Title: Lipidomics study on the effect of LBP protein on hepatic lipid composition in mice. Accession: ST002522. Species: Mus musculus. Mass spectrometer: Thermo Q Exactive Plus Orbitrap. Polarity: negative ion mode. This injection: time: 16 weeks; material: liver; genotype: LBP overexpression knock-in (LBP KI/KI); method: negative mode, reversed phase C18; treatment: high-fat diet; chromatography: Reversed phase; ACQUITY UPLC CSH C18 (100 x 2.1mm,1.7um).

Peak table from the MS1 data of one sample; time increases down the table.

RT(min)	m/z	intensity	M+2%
11.95	686.834	4.3e4	-
11.95	492.895	4.1e4	-
11.95	350.123	3.5e4	-
11.97	254.915	1.7e5	-
11.97	770.491	5.3e4	-
11.97	411.878	4.7e4	-
11.97	244.886	3.8e4	-
11.99	691.461	2.0e5	-
11.99	609.554	8.6e4	-
11.99	634.821	6.2e4	-
11.99	582.806	4.1e4	-
11.99	662.833	3.8e4	-
11.99	691.533	3.5e4	-
12.02	294.951	1.3e5	-
12.02	694.460	8.5e4	-
12.02	592.833	6.9e4	-
12.02	566.900	4.9e4	-
12.02	494.614	4.0e4	-
12.02	332.858	3.8e4	-
12.02	522.831	3.5e4	-
12.04	843.655	1.5e5	-
12.04	1209.725	1.3e5	23
12.04	1277.711	5.1e4	-
12.04	500.849	4.7e4	-
12.04	618.847	4.5e4	-
12.04	776.812	4.3e4	-
12.06	458.877	6.4e4	-
12.06	260.770	3.7e4	-
12.06	782.826	3.5e4	-
12.08	780.587	1.3e5	-
12.08	586.686	8.5e4	-
12.08	827.386	5.7e4	-
12.08	656.811	5.2e4	-
12.08	594.850	4.3e4	-
12.08	579.238	3.8e4	-
12.11	588.688	1.7e5	-
12.11	380.712	1.2e5	-
12.11	390.890	8.8e4	-
12.11	587.687	6.3e4	-
12.11	708.824	5.8e4	-
